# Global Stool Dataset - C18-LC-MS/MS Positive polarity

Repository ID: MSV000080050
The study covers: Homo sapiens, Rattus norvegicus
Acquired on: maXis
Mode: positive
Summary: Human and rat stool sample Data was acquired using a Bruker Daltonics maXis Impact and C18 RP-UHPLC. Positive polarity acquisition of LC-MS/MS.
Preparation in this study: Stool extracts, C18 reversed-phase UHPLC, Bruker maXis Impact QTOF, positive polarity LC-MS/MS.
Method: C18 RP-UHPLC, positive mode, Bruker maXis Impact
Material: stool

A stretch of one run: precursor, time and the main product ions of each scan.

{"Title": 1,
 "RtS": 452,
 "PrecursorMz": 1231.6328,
 "peak_list": [[155.064,58],[180.097,103],[204.083,74],[293.181,47],[305.183,86],[331.120,46],[340.145,52],[349.136,107],[350.141,44],[367.144,91],[385.124,45],[456.201,199],[457.202,54],[466.234,56],[484.266,88],[510.213,555],[511.224,241],[512.222,83],[513.229,47],[633.279,44],[635.294,1000],[636.294,414],[637.298,64],[639.319,50],[837.458,68],[939.436,46],[1229.631,82],[1231.638,714]]}

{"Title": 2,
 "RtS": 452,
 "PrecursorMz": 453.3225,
 "peak_list": [[91.052,134],[97.101,166],[109.108,125],[119.087,112],[121.100,139],[125.095,131],[133.097,181],[135.114,190],[145.097,120],[147.111,109],[159.112,221],[161.128,129],[162.130,113],[165.087,139],[187.146,134],[199.136,202],[215.173,186],[259.200,111],[270.159,147],[319.229,171],[337.244,175],[346.125,112],[355.256,302],[409.321,113],[413.252,1000],[414.263,255],[419.127,129],[447.225,138]]}

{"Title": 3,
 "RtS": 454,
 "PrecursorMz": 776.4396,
 "peak_list": [[108.082,16],[120.077,22],[126.089,20],[136.070,15],[138.088,16],[180.097,1000],[180.135,30],[181.100,169],[192.093,23],[289.152,15],[303.163,76],[304.171,35],[305.177,125],[306.181,25],[309.246,16],[359.187,206],[360.187,69],[371.271,13],[373.264,23],[385.233,17],[387.187,18],[389.257,29],[413.256,20],[484.268,747],[485.272,278],[486.197,14],[486.275,39],[537.216,14]]}

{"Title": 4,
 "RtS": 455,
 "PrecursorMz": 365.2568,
 "peak_list": [[105.064,111],[110.069,115],[120.083,83],[131.085,105],[133.058,76],[143.083,79],[145.100,94],[148.111,80],[149.061,102],[149.082,77],[163.067,148],[174.049,77],[187.152,76],[194.081,87],[194.117,79],[197.071,80],[206.037,79],[207.037,84],[227.116,88],[250.091,79],[250.244,87],[280.293,110],[303.237,77],[305.238,98],[321.104,88],[347.245,161],[363.262,88],[365.256,1000]]}

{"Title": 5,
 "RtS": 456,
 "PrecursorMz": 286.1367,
 "peak_list": [[103.052,27],[104.054,12],[112.071,58],[115.052,314],[116.056,30],[122.097,13],[131.045,113],[134.095,13],[135.041,360],[136.044,40],[143.045,270],[144.047,25],[145.059,16],[150.089,15],[151.095,46],[155.054,13],[159.040,103],[161.055,46],[171.039,236],[172.043,24],[173.054,97],[174.060,21],[185.090,25],[201.049,1000],[202.052,162],[203.054,28],[286.136,131]]}

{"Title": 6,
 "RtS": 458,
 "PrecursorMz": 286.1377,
 "peak_list": [[112.074,20],[115.052,310],[116.054,40],[117.066,14],[131.046,12],[135.041,329],[136.044,27],[143.046,304],[144.049,38],[145.060,13],[151.095,37],[159.040,86],[160.042,11],[171.040,262],[172.042,27],[173.055,101],[174.058,14],[185.090,11],[201.050,1000],[202.053,128],[203.055,14],[286.136,77]]}

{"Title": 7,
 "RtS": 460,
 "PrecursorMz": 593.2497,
 "peak_list": [[126.089,35],[136.110,12],[138.087,14],[162.088,12],[166.081,18],[168.102,14],[180.097,1000],[181.100,28],[192.094,12],[194.115,34],[213.122,14],[257.150,17],[297.124,13],[299.162,15],[301.150,34],[303.166,49],[304.168,14],[305.178,58],[308.120,253],[309.123,58],[326.130,26],[327.133,14],[345.176,55],[450.186,28],[466.210,12],[470.254,126],[471.255,13],[591.294,19]]}

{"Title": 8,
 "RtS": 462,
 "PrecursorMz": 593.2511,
 "peak_list": [[126.087,67],[133.087,27],[147.076,25],[148.110,28],[168.096,39],[180.098,1000],[181.097,47],[192.100,36],[193.101,27],[287.132,26],[297.118,25],[299.135,30],[301.145,67],[303.165,55],[305.186,130],[308.120,471],[309.125,62],[309.218,34],[310.129,36],[344.162,31],[345.175,134],[404.680,32],[470.256,230],[471.262,53],[577.280,29],[591.331,31],[591.365,51],[591.379,51]]}

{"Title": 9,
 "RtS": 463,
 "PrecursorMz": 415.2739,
 "peak_list": [[105.071,147],[107.083,228],[109.099,266],[119.083,263],[121.098,256],[133.098,295],[135.113,226],[145.097,174],[147.114,421],[149.127,170],[159.111,178],[161.129,252],[163.143,169],[201.160,211],[202.164,157],[211.140,157],[215.177,150],[217.192,144],[221.145,166],[243.204,269],[253.188,141],[321.249,151],[339.263,154],[357.273,1000],[358.272,181],[381.308,349],[413.259,278],[415.272,815]]}

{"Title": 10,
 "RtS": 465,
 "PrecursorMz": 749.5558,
 "peak_list": [[121.096,28],[135.114,44],[147.115,30],[149.129,48],[161.128,47],[175.146,48],[180.098,200],[181.119,39],[195.133,47],[196.134,48],[201.160,35],[229.188,38],[243.203,43],[247.162,34],[261.176,64],[263.196,28],[275.191,41],[305.178,59],[321.244,30],[331.161,43],[339.262,90],[355.264,31],[357.272,1000],[358.276,261],[359.278,37],[375.283,37],[456.241,42],[457.249,49]]}

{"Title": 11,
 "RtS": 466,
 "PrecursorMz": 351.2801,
 "peak_list": [[107.081,78],[126.051,73],[134.102,76],[136.068,74],[143.079,73],[147.131,77],[152.067,148],[153.073,73],[159.072,74],[161.130,116],[170.110,82],[175.142,76],[175.171,91],[179.068,99],[203.102,74],[220.114,74],[227.135,82],[228.135,96],[243.144,79],[246.094,86],[248.147,75],[259.189,74],[262.148,89],[267.095,77],[289.703,79],[294.224,78],[349.267,74],[351.281,1000]]}

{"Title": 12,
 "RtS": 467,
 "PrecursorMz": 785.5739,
 "peak_list": [[121.099,15],[135.114,41],[147.114,25],[149.129,21],[161.128,30],[175.143,28],[189.160,14],[195.134,22],[201.160,15],[209.148,16],[215.175,25],[221.149,19],[223.164,14],[229.190,16],[235.165,22],[243.205,25],[247.165,23],[249.177,17],[261.180,26],[275.195,16],[321.250,29],[339.262,156],[340.265,43],[357.272,1000],[358.275,274],[359.279,46],[375.282,83],[376.285,24]]}

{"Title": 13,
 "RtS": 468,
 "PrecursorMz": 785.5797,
 "peak_list": [[121.099,16],[135.114,48],[147.114,30],[149.130,22],[161.129,42],[175.145,31],[181.119,19],[195.133,26],[207.134,24],[209.148,14],[215.174,26],[221.149,34],[223.164,20],[229.190,14],[235.165,19],[243.207,18],[247.164,31],[249.181,18],[261.179,33],[275.195,21],[321.250,37],[339.262,176],[340.264,61],[357.273,1000],[358.276,301],[359.278,28],[375.282,97],[376.286,26]]}

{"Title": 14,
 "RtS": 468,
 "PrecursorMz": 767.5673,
 "peak_list": [[121.099,31],[135.115,44],[147.115,32],[149.127,38],[161.128,39],[180.096,39],[181.120,36],[189.158,27],[195.133,46],[201.157,35],[209.148,34],[215.172,41],[229.194,26],[235.164,31],[243.165,26],[243.207,28],[247.161,43],[249.172,34],[261.175,29],[275.194,31],[321.247,28],[339.260,225],[340.261,48],[357.272,1000],[358.275,328],[359.279,42],[375.282,96],[376.287,49]]}

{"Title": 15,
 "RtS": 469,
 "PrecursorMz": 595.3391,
 "peak_list": [[126.090,39],[136.111,20],[166.087,20],[180.098,1000],[181.100,103],[194.111,35],[242.048,19],[257.149,26],[285.153,19],[293.176,24],[297.117,31],[301.109,62],[302.113,20],[303.166,142],[304.165,25],[305.177,66],[344.161,29],[345.175,139],[346.176,38],[357.268,24],[450.203,20],[464.209,88],[465.210,26],[470.255,168],[471.252,25],[589.294,20],[593.327,22],[595.341,93]]}

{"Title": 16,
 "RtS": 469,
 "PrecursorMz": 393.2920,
 "peak_list": [[105.069,101],[109.100,103],[119.083,104],[131.082,99],[133.097,172],[145.098,482],[146.102,109],[147.115,283],[149.129,368],[159.113,171],[161.129,212],[171.113,102],[175.143,106],[199.144,229],[201.159,245],[213.158,155],[215.174,236],[227.175,166],[245.152,122],[261.182,102],[309.251,1000],[310.254,355],[319.233,196],[327.262,129],[337.246,255],[338.246,161],[355.256,646],[356.258,177]]}

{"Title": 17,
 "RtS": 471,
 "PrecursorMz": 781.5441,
 "peak_list": [[145.098,37],[149.129,18],[201.159,11],[215.174,30],[245.148,24],[255.168,15],[259.164,12],[309.252,467],[310.254,120],[311.258,14],[319.235,28],[327.260,24],[337.246,148],[338.248,44],[355.257,729],[356.259,160],[357.262,30],[373.267,1000],[374.270,229],[375.272,34],[391.277,427],[392.280,103],[393.282,22]]}

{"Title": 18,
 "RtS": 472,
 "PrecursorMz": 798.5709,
 "peak_list": [[145.097,14],[215.174,19],[309.251,195],[310.254,57],[319.238,17],[327.259,17],[337.245,99],[338.249,27],[355.255,419],[356.258,107],[373.266,760],[374.269,234],[375.271,33],[391.277,1000],[392.280,263],[392.741,14],[393.282,44],[401.243,75],[401.746,33],[408.301,37],[410.251,89],[410.751,57],[411.246,18],[413.258,367],[414.256,16],[605.384,145],[605.886,152],[606.391,47]]}

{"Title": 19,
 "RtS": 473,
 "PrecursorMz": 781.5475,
 "peak_list": [[145.098,44],[147.114,12],[149.129,20],[193.118,13],[199.144,17],[201.159,20],[215.174,33],[245.148,39],[247.162,18],[255.168,20],[259.163,19],[309.252,562],[310.255,149],[311.257,16],[319.235,37],[320.238,13],[327.262,37],[337.247,226],[338.249,65],[355.256,847],[356.260,234],[357.263,36],[373.267,1000],[374.270,267],[375.272,40],[391.277,346],[392.279,112],[393.279,18]]}

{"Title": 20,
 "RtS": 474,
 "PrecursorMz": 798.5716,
 "peak_list": [[215.178,24],[309.250,249],[310.254,44],[327.258,26],[337.244,91],[338.248,38],[355.255,514],[356.258,118],[357.257,37],[373.266,927],[374.268,241],[375.268,52],[391.276,1000],[391.392,24],[392.280,310],[393.284,47],[401.242,24],[408.306,50],[409.166,104],[409.292,24],[410.173,36],[410.251,53],[410.751,62],[411.253,57],[413.258,506],[431.265,29],[605.382,93],[605.886,72]]}

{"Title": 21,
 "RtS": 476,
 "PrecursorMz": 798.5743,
 "peak_list": [[141.101,30],[149.125,37],[180.097,63],[215.177,37],[309.250,172],[310.259,47],[337.248,121],[338.259,33],[355.255,324],[356.263,67],[373.265,784],[374.270,245],[391.276,1000],[392.279,262],[393.284,50],[406.214,35],[407.232,38],[408.301,36],[409.165,79],[410.256,52],[411.248,61],[413.258,625],[413.330,35],[414.262,51],[431.272,37],[605.400,49],[605.899,61],[606.384,41]]}

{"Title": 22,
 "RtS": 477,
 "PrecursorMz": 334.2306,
 "peak_list": [[108.076,32],[112.074,110],[114.048,35],[121.101,57],[123.042,223],[125.062,35],[129.961,34],[130.086,35],[133.061,33],[143.087,34],[154.945,33],[158.063,40],[163.103,31],[175.100,36],[185.135,37],[187.145,35],[191.103,34],[193.020,31],[224.195,34],[242.936,35],[244.755,31],[264.129,36],[271.103,33],[281.235,33],[316.230,41],[317.214,39],[332.205,33],[334.230,1000]]}

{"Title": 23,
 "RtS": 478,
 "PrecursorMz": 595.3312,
 "peak_list": [[107.084,59],[108.080,47],[126.090,118],[134.092,73],[166.109,55],[168.092,77],[180.099,1000],[181.100,251],[209.125,43],[243.162,51],[257.156,111],[258.161,45],[275.172,45],[297.117,237],[305.173,101],[311.129,110],[344.169,51],[345.173,103],[367.148,43],[385.167,118],[386.193,53],[387.179,82],[465.213,45],[470.256,146],[470.342,55],[471.254,53],[472.236,114],[595.337,213]]}

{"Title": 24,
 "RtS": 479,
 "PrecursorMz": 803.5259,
 "peak_list": [[180.098,19],[373.264,14],[374.270,12],[391.279,17],[392.281,15],[411.241,492],[412.245,202],[413.257,1000],[414.260,274],[415.262,41],[416.268,14],[431.268,39],[432.268,20]]}

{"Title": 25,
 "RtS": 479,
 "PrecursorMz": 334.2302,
 "peak_list": [[83.039,68],[87.096,62],[106.056,65],[110.088,55],[112.074,96],[123.042,401],[123.067,57],[123.112,54],[124.044,55],[138.027,63],[140.123,56],[149.057,60],[150.091,78],[154.129,69],[163.075,115],[163.110,69],[175.098,68],[177.051,63],[185.094,55],[186.112,70],[199.102,67],[212.093,59],[224.193,89],[249.109,56],[250.107,65],[290.207,55],[311.181,56],[334.229,1000]]}

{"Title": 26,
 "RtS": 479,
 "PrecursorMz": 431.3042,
 "peak_list": [[107.084,311],[131.083,355],[133.100,226],[135.114,202],[143.083,311],[145.097,459],[147.134,198],[157.098,268],[159.109,239],[169.095,226],[171.113,396],[173.125,192],[177.090,196],[185.125,269],[187.141,192],[217.151,232],[225.158,276],[251.175,385],[253.188,250],[255.169,223],[269.180,385],[287.191,362],[377.276,589],[395.288,1000],[396.289,289],[413.289,405],[427.202,196],[429.220,340]]}

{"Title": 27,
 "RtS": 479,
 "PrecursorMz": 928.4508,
 "peak_list": [[120.077,118],[129.097,120],[136.069,116],[176.065,777],[177.064,165],[180.092,199],[191.175,128],[194.079,303],[220.055,1000],[221.063,197],[238.062,182],[247.167,146],[296.070,243],[306.256,124],[411.284,115],[414.090,377],[415.095,165],[449.219,133],[472.098,136],[490.107,135],[535.316,266],[536.312,220],[537.317,328],[539.344,117],[541.309,133],[543.318,117],[852.427,183],[928.442,334]]}

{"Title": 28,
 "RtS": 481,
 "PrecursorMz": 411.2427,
 "peak_list": [[133.098,22],[145.096,28],[157.099,29],[159.110,31],[161.125,23],[163.074,23],[165.093,23],[167.108,32],[171.116,33],[172.118,26],[175.146,28],[187.142,28],[195.133,29],[197.127,53],[199.143,27],[201.161,23],[215.135,27],[225.160,40],[227.176,31],[229.144,24],[252.107,25],[255.169,35],[310.252,25],[357.264,30],[378.272,25],[395.283,55],[400.240,26],[411.242,1000]]}

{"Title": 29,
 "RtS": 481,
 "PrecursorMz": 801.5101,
 "peak_list": [[355.253,11],[371.248,13],[372.253,10],[373.264,27],[391.275,20],[392.279,12],[411.243,1000],[412.246,335],[413.258,652],[414.261,156],[415.262,30],[415.313,11],[429.255,19],[431.266,25]]}

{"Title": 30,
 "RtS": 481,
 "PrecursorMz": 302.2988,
 "peak_list": [[93.074,63],[95.082,104],[106.086,76],[109.100,51],[123.112,51],[133.097,101],[136.052,74],[143.087,55],[147.109,51],[151.075,51],[156.050,54],[156.100,61],[171.103,52],[173.134,55],[180.103,61],[195.080,52],[211.095,56],[228.136,63],[241.078,67],[246.225,51],[247.127,71],[265.094,59],[265.138,62],[266.972,58],[283.157,65],[284.285,159],[285.301,126],[302.298,1000]]}

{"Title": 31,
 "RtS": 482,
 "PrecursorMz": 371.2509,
 "peak_list": [[105.068,35],[117.033,28],[133.099,23],[136.048,26],[145.026,156],[145.098,30],[146.026,47],[147.115,50],[149.056,29],[151.069,37],[161.055,64],[173.128,32],[175.068,33],[177.052,291],[178.052,27],[187.144,25],[199.145,32],[211.203,30],[225.088,33],[253.079,53],[265.141,33],[268.257,1000],[269.262,122],[270.263,30],[285.102,67],[309.254,37],[325.251,31],[355.259,37]]}

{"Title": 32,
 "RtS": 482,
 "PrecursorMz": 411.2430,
 "peak_list": [[55.024,60],[107.082,71],[119.085,117],[121.060,58],[135.081,99],[143.083,82],[144.086,88],[147.108,112],[149.096,69],[155.084,62],[166.087,67],[177.163,57],[197.134,62],[199.150,75],[203.081,66],[211.148,74],[216.163,62],[227.171,67],[265.136,74],[283.152,84],[300.224,64],[310.253,69],[338.245,75],[353.243,59],[355.255,64],[356.254,114],[395.295,74],[411.244,1000]]}

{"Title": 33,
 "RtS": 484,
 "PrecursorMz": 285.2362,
 "peak_list": [[91.051,141],[93.069,456],[95.083,457],[105.069,215],[107.082,1000],[109.098,161],[115.052,184],[119.085,181],[122.098,128],[123.115,209],[124.130,122],[133.098,136],[135.037,273],[135.115,260],[135.160,125],[136.117,141],[143.047,189],[147.112,220],[149.126,122],[150.129,160],[167.064,125],[171.042,204],[173.053,239],[193.097,132],[201.051,294],[207.056,122],[237.116,120],[240.270,181]]}

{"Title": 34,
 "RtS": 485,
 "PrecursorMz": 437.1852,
 "peak_list": [[95.086,72],[108.076,87],[109.100,105],[137.130,71],[145.098,210],[147.115,105],[149.096,105],[149.128,89],[159.103,76],[159.121,106],[161.086,120],[177.166,87],[185.116,87],[194.079,73],[203.173,75],[209.105,90],[215.179,114],[233.186,81],[247.074,76],[254.197,94],[255.209,95],[265.136,80],[275.034,73],[323.196,75],[355.052,82],[400.319,85],[411.176,87],[437.183,1000]]}

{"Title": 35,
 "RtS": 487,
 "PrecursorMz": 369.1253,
 "peak_list": [[105.069,66],[117.032,112],[131.081,63],[136.048,81],[137.059,106],[145.025,706],[147.044,52],[149.054,78],[151.072,197],[161.056,178],[177.051,1000],[206.061,60],[212.230,59],[219.059,81],[225.089,103],[226.086,58],[253.079,186],[254.083,68],[265.135,54],[268.257,344],[269.262,97],[285.105,196],[286.111,72],[293.212,56],[310.269,65],[312.137,53],[355.252,57],[367.272,51]]}

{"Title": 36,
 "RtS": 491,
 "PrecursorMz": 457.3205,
 "peak_list": [[105.069,289],[107.084,285],[109.097,344],[119.082,1000],[121.098,389],[133.098,344],[135.114,407],[145.096,573],[147.115,304],[149.093,309],[159.112,586],[161.128,608],[165.088,536],[175.148,390],[177.160,486],[178.157,293],[185.129,275],[187.144,836],[189.159,625],[191.137,250],[191.175,593],[199.141,253],[201.160,495],[203.174,292],[205.156,364],[215.173,333],[219.168,355],[457.325,400]]}

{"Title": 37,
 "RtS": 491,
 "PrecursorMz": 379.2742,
 "peak_list": [[63.885,137],[106.072,140],[119.080,129],[121.009,173],[139.078,148],[145.093,137],[148.118,129],[159.113,202],[171.114,131],[173.075,138],[175.110,138],[179.028,129],[181.097,154],[197.124,133],[205.194,133],[233.056,165],[233.193,137],[236.061,138],[236.153,140],[244.988,131],[251.174,156],[253.195,160],[257.230,158],[260.124,148],[285.133,137],[294.317,169],[357.201,133],[379.276,1000]]}

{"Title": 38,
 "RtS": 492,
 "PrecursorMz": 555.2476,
 "peak_list": [[107.082,105],[136.076,78],[147.106,112],[161.092,82],[180.099,191],[181.095,109],[248.203,75],[260.130,81],[267.122,85],[269.160,81],[293.177,78],[295.158,82],[307.226,108],[308.711,92],[313.141,82],[339.111,102],[339.156,79],[389.169,84],[427.281,84],[452.236,84],[490.773,82],[495.274,78],[496.238,92],[511.222,170],[552.342,76],[553.309,82],[553.539,79],[555.250,1000]]}

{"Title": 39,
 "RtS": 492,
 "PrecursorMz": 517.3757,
 "peak_list": [[121.073,27],[168.100,30],[175.142,40],[179.137,34],[180.097,66],[191.173,35],[209.096,26],[217.157,26],[219.045,28],[219.109,27],[223.165,43],[274.108,26],[278.185,28],[322.032,27],[376.259,27],[388.158,26],[412.208,34],[431.317,34],[444.149,26],[465.239,26],[471.345,32],[487.363,188],[488.371,64],[497.325,38],[499.324,32],[514.337,33],[515.356,183],[517.375,1000]]}

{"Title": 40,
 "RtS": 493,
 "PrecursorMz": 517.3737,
 "peak_list": [[135.113,37],[136.111,28],[147.111,30],[180.101,120],[191.108,85],[195.115,28],[205.194,28],[265.198,28],[272.083,30],[277.179,35],[279.122,32],[292.242,28],[301.181,33],[315.073,31],[315.227,38],[337.184,32],[353.196,31],[368.755,29],[481.337,28],[487.363,113],[488.366,79],[499.323,44],[499.377,39],[501.312,30],[514.329,35],[515.355,152],[515.438,31],[517.374,1000]]}

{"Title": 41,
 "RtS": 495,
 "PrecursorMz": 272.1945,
 "peak_list": [[120.110,18],[145.053,28],[149.025,20],[149.088,33],[159.063,257],[159.112,23],[160.068,64],[161.055,24],[163.007,20],[172.071,178],[173.076,45],[174.084,18],[175.139,17],[176.096,18],[181.799,17],[184.068,65],[185.076,35],[186.089,52],[198.086,25],[214.115,18],[215.173,20],[224.286,17],[226.120,16],[228.785,21],[229.137,25],[251.052,17],[270.181,31],[272.194,1000]]}

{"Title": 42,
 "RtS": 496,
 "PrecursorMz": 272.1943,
 "peak_list": [[119.112,19],[135.047,23],[145.058,21],[146.103,21],[147.090,20],[149.032,23],[155.058,19],[159.065,439],[160.070,34],[160.955,20],[171.070,20],[172.070,194],[173.081,75],[183.063,23],[184.069,39],[185.072,35],[186.084,19],[187.143,27],[189.063,22],[193.105,23],[217.268,19],[224.107,22],[232.983,19],[242.985,21],[257.124,19],[270.181,48],[270.309,50],[272.195,1000]]}

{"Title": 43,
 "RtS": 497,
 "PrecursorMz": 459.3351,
 "peak_list": [[95.085,290],[107.083,645],[119.083,319],[133.098,364],[135.115,495],[145.095,579],[147.114,661],[149.093,636],[149.129,342],[157.097,287],[159.111,484],[161.128,600],[163.143,351],[165.085,396],[171.112,360],[173.129,459],[175.144,563],[177.160,1000],[187.144,572],[189.160,887],[190.161,335],[193.149,321],[201.159,357],[203.174,450],[205.151,794],[219.169,708],[247.162,328],[395.323,437]]}

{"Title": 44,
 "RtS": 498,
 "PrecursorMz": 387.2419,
 "peak_list": [[93.072,112],[98.001,109],[105.067,148],[107.105,114],[109.100,156],[147.117,238],[149.132,106],[154.078,105],[159.112,134],[160.076,119],[175.108,117],[175.137,103],[199.155,123],[206.055,105],[212.163,103],[225.153,141],[229.119,155],[241.113,122],[260.127,128],[262.064,159],[262.132,141],[265.036,145],[270.197,108],[290.123,108],[305.204,106],[325.235,156],[385.181,109],[387.245,1000]]}

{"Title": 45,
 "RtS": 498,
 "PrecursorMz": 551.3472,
 "peak_list": [[120.076,63],[124.073,54],[134.093,80],[136.109,446],[137.111,84],[165.089,47],[168.093,49],[180.098,1000],[181.101,92],[205.146,49],[211.148,51],[259.174,386],[260.179,158],[261.174,51],[299.167,84],[300.170,89],[301.185,159],[303.153,63],[305.168,63],[306.181,52],[313.151,48],[335.296,54],[413.250,57],[424.244,48],[426.269,228],[453.748,51],[535.288,48],[549.346,85]]}

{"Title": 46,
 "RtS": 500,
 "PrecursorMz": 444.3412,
 "peak_list": [[93.066,105],[119.084,94],[124.109,398],[125.111,98],[131.086,99],[132.006,281],[133.095,107],[142.119,481],[143.123,96],[145.094,103],[147.120,114],[149.039,114],[149.126,94],[165.086,150],[168.096,226],[180.097,153],[183.110,95],[185.123,198],[187.146,124],[189.116,94],[191.106,108],[223.140,94],[238.138,188],[239.148,184],[259.167,99],[299.130,137],[371.246,180],[444.338,1000]]}

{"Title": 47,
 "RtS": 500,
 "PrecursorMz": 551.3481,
 "peak_list": [[122.101,136],[124.072,181],[134.089,109],[136.109,758],[137.115,182],[180.099,1000],[181.097,223],[184.058,121],[187.103,88],[209.052,93],[259.174,533],[260.176,168],[275.160,149],[293.219,86],[299.173,112],[300.180,127],[301.179,186],[305.180,113],[306.160,97],[307.220,86],[426.265,252],[427.267,90],[435.230,86],[476.128,96],[517.274,101],[533.359,87],[535.298,99],[549.261,86]]}

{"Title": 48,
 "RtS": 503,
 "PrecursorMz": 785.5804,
 "peak_list": [[135.114,20],[147.113,14],[149.129,16],[161.129,20],[163.145,16],[175.144,22],[181.118,19],[189.159,20],[195.134,37],[201.160,16],[207.134,15],[215.175,40],[221.149,31],[229.190,25],[235.164,13],[243.206,29],[247.164,23],[261.180,18],[275.195,23],[321.251,33],[339.262,113],[340.264,29],[357.275,1000],[357.891,15],[358.276,375],[359.278,49],[375.282,51],[376.284,13]]}

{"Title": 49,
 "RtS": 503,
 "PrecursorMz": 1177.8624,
 "peak_list": [[195.134,16],[215.175,14],[243.205,21],[321.251,15],[339.262,94],[340.265,28],[357.275,1000],[357.892,18],[358.276,485],[359.278,54],[375.282,292],[376.285,73],[377.287,10],[393.292,32],[394.294,10],[767.567,35],[768.572,20],[785.580,236],[786.581,110],[787.582,22]]}

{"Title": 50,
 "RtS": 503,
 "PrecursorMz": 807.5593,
 "peak_list": [[357.272,95],[358.272,33],[413.258,14],[415.274,1000],[416.277,289],[417.281,56],[433.284,151],[434.287,46],[449.245,11],[608.408,10],[608.907,11],[609.409,10]]}

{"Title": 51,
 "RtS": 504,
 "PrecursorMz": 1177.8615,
 "peak_list": [[195.133,18],[215.174,14],[243.205,19],[321.251,15],[339.262,97],[340.265,25],[357.275,1000],[357.893,18],[358.276,462],[359.278,48],[375.283,251],[376.285,60],[393.293,27],[767.569,26],[768.571,17],[785.579,194],[786.580,71],[787.582,24]]}
